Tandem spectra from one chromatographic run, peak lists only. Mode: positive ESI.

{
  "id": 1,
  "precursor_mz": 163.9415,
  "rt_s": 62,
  "peak_mz": [75.0279, 100.9600, 101.9527, 105.0309, 112.0284, 118.9419, 122.0685, 136.9532, 144.9510, 144.9900, 145.1071, 146.9465, 147.1172, 163.9406],
  "h": [14, 18, 16, 26, 15, 100, 16, 81, 15, 16, 21, 23, 14, 39]
}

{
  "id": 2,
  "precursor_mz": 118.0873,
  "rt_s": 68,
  "peak_mz": [94.9263, 100.9338, 101.0609, 118.0879],
  "h": [3, 3, 3, 100]
}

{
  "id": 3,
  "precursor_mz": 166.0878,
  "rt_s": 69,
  "peak_mz": [84.9607, 105.9643, 118.9460, 120.0124, 120.0819, 121.9658, 123.9733, 128.9365, 130.9656, 131.0502, 136.9528, 146.9382, 162.0093, 166.0882],
  "h": [29, 4, 10, 3, 100, 5, 4, 4, 16, 5, 12, 3, 7, 48]
}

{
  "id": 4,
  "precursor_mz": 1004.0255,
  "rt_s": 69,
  "peak_mz": [164.8722, 252.9109, 318.8746, 418.8654, 421.2584, 622.0337, 635.9846, 779.4673, 794.2420, 857.2844, 943.9913, 944.0658, 944.9844, 946.0088],
  "h": [5, 5, 4, 4, 5, 5, 4, 5, 5, 5, 100, 11, 14, 5]
}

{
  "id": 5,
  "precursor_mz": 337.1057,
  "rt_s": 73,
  "peak_mz": [149.0081, 154.9657, 174.9832, 192.9529, 221.0514, 236.8894, 264.8224, 266.9779, 274.9702, 291.8712, 303.0807, 308.8983, 311.2000, 337.1037],
  "h": [8, 9, 9, 8, 10, 9, 10, 10, 9, 10, 8, 8, 11, 100]
}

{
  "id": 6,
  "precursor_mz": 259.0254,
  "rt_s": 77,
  "peak_mz": [125.9894, 131.0033, 137.9615, 138.9070, 149.0105, 167.0228, 184.9847, 186.9834, 202.8632, 213.0254, 219.0759, 223.0519, 235.9758, 241.0975],
  "h": [18, 60, 19, 12, 29, 14, 23, 13, 13, 16, 14, 100, 22, 14]
}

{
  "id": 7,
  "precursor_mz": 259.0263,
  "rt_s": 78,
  "peak_mz": [119.0847, 131.0060, 139.0737, 149.0101, 166.9796, 169.0155, 177.0248, 177.0583, 184.9889, 186.9876, 216.9228, 222.9255, 223.0484, 235.9608],
  "h": [21, 33, 18, 25, 100, 19, 19, 20, 57, 60, 20, 23, 52, 23]
}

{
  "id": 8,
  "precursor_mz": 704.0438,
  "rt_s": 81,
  "peak_mz": [211.9117, 260.0372, 335.9174, 344.0439, 379.8163, 390.2827, 479.2521, 505.0051, 540.9420, 558.8204, 577.7490, 633.4391, 644.0098, 645.0208],
  "h": [6, 6, 4, 4, 4, 7, 5, 5, 4, 4, 5, 4, 100, 20]
}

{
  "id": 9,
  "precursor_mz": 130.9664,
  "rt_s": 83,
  "peak_mz": [75.0213, 84.9606, 90.9125, 93.0215, 107.9764, 113.9389, 117.9352, 120.0264, 122.0095, 129.0335],
  "h": [4, 100, 3, 3, 2, 4, 3, 5, 4, 7]
}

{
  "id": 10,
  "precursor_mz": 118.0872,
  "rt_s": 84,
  "peak_mz": [85.9523, 90.9484, 100.8946, 100.9369, 103.9962, 110.9750, 118.0874],
  "h": [3, 4, 5, 3, 4, 3, 100]
}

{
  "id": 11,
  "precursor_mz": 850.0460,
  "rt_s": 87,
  "peak_mz": [155.0091, 228.9120, 404.8178, 428.9348, 511.8221, 540.2895, 565.9447, 625.8216, 635.9930, 667.6022, 675.9752, 808.0040, 809.0164, 850.0397],
  "h": [7, 10, 7, 7, 8, 6, 6, 9, 7, 8, 21, 100, 21, 10]
}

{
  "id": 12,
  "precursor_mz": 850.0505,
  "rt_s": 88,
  "peak_mz": [216.9554, 226.9977, 326.9072, 350.9789, 453.9493, 478.8900, 486.8834, 593.9967, 675.9774, 678.7953, 808.0007, 809.0012, 810.0231, 850.0525],
  "h": [9, 7, 6, 7, 10, 6, 6, 8, 15, 8, 100, 18, 8, 14]
}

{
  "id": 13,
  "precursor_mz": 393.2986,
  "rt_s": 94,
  "peak_mz": [163.0415, 235.0716, 238.9087, 282.9166, 286.9878, 305.1515, 317.2034, 326.1543, 354.2357, 355.0109, 361.8652, 368.2177, 370.8741, 393.2975],
  "h": [13, 14, 15, 16, 12, 13, 12, 15, 13, 12, 15, 12, 12, 100]
}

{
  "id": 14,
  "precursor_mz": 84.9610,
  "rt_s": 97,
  "peak_mz": [75.0119, 84.9613],
  "h": [11, 100]
}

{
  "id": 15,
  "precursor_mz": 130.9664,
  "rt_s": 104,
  "peak_mz": [84.9607, 85.9653, 86.9569, 86.9761, 87.0453, 93.0208, 102.9711, 106.9651, 112.9217, 113.0593, 116.0410, 120.9847, 121.0232, 122.0180],
  "h": [100, 3, 4, 2, 2, 3, 10, 3, 1, 3, 2, 4, 2, 2]
}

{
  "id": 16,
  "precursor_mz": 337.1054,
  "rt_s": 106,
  "peak_mz": [135.9702, 177.0065, 188.0228, 215.9066, 234.0023, 236.8598, 261.9005, 263.0111, 277.2178, 279.9216, 281.9739, 296.9004, 333.1602, 337.1042],
  "h": [14, 14, 14, 17, 13, 14, 14, 14, 16, 11, 20, 18, 16, 100]
}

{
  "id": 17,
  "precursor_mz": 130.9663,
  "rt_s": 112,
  "peak_mz": [76.0458, 84.9611, 85.9649, 88.9551, 90.9065, 102.9506, 102.9702, 111.0451, 111.9988, 112.9568, 114.0885, 122.0216, 129.0339, 130.9671],
  "h": [2, 100, 2, 2, 2, 3, 10, 2, 2, 2, 2, 2, 2, 4]
}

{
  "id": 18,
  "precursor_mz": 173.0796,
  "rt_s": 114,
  "peak_mz": [81.0608, 84.9604, 86.9554, 102.9683, 109.1062, 109.9601, 125.9899, 126.1055, 128.9325, 133.9260, 137.0214, 148.9758, 162.0071, 173.0802],
  "h": [9, 100, 9, 11, 14, 10, 12, 9, 9, 9, 10, 14, 14, 36]
}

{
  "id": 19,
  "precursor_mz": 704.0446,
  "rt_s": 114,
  "peak_mz": [86.0971, 187.8663, 288.8217, 291.8538, 342.9160, 435.7276, 459.2175, 492.4790, 564.8162, 592.7867, 644.0100, 644.9265, 645.0018, 646.0134],
  "h": [5, 4, 4, 5, 5, 4, 5, 4, 6, 5, 100, 4, 18, 5]
}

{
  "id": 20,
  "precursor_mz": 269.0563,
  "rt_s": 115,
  "peak_mz": [81.0339, 122.1033, 123.0826, 125.1051, 130.9996, 150.9296, 167.0207, 177.0080, 178.0164, 195.0195, 196.9894, 208.9735, 211.1019, 243.0538],
  "h": [18, 17, 21, 18, 18, 18, 19, 100, 23, 61, 20, 23, 24, 19]
}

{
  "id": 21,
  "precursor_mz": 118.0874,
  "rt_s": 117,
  "peak_mz": [80.9454, 85.9503, 90.9465, 93.0207, 94.0224, 98.9853, 100.8931, 100.9338, 107.0170, 118.0874],
  "h": [3, 3, 9, 3, 4, 2, 3, 5, 4, 100]
}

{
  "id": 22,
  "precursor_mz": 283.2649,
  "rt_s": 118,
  "peak_mz": [121.0193, 126.1332, 149.0114, 149.1357, 164.9859, 172.9862, 192.0077, 204.9998, 225.2207, 226.0007, 239.0198, 265.2586, 273.0327, 283.2653],
  "h": [31, 21, 20, 32, 32, 20, 34, 20, 29, 21, 75, 33, 20, 100]
}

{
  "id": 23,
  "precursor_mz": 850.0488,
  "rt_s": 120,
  "peak_mz": [216.9507, 227.9312, 266.9277, 299.9219, 317.9449, 402.7204, 481.0271, 675.9681, 750.7737, 762.2425, 807.9955, 809.0071, 810.0082, 850.0536],
  "h": [7, 11, 8, 10, 7, 7, 11, 8, 7, 9, 100, 34, 8, 19]
}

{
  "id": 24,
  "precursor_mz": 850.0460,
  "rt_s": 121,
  "peak_mz": [159.9975, 210.9167, 258.9693, 304.9238, 338.7329, 434.9353, 460.7303, 542.0148, 554.7013, 563.9709, 655.9974, 807.9979, 809.0004, 850.0496],
  "h": [7, 11, 8, 7, 8, 8, 8, 7, 7, 9, 11, 100, 33, 18]
}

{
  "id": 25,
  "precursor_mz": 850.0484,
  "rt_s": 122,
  "peak_mz": [229.0213, 245.9364, 302.9293, 418.2992, 464.3846, 544.8724, 563.9656, 675.9810, 687.1238, 693.9702, 808.0020, 809.0097, 810.0002, 850.0540],
  "h": [7, 14, 7, 7, 10, 8, 11, 10, 9, 10, 100, 8, 7, 7]
}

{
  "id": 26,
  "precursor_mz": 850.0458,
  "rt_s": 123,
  "peak_mz": [95.0867, 182.9682, 185.9461, 206.9742, 225.9285, 255.9693, 320.9147, 347.9904, 443.9957, 465.3949, 595.1870, 731.2209, 807.9927, 850.0478],
  "h": [8, 7, 8, 7, 10, 8, 7, 8, 8, 9, 8, 12, 100, 24]
}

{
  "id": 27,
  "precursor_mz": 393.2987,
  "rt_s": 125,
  "peak_mz": [130.8915, 144.9633, 149.0111, 149.0250, 186.9664, 203.9746, 205.0104, 221.0981, 243.8705, 312.9452, 323.9489, 329.1899, 330.8714, 393.2977],
  "h": [12, 11, 8, 8, 10, 14, 9, 11, 9, 8, 12, 19, 10, 100]
}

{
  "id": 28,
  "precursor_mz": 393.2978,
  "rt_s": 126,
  "peak_mz": [150.0291, 159.9626, 193.0535, 195.0881, 219.0534, 230.0005, 264.9206, 284.7990, 295.1198, 299.0421, 315.9930, 364.1415, 366.8531, 393.2973],
  "h": [11, 13, 13, 11, 12, 12, 12, 19, 11, 13, 12, 18, 15, 100]
}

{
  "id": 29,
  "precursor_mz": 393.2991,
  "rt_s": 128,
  "peak_mz": [98.9769, 174.9135, 235.0470, 258.9347, 263.1045, 271.0248, 291.1062, 297.0215, 306.9838, 328.8635, 331.9401, 347.1944, 355.9240, 393.2972],
  "h": [7, 10, 7, 7, 9, 8, 12, 9, 8, 8, 8, 9, 9, 100]
}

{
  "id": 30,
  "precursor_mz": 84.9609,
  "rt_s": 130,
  "peak_mz": [84.0148, 84.0801, 84.9297, 84.9599],
  "h": [14, 13, 5, 100]
}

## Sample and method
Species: Mus musculus
MS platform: maXis 4G
Preparation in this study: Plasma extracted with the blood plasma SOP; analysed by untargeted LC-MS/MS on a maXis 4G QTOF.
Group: germ-free mouse
Data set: Nobel twin study blood plasma
MassIVE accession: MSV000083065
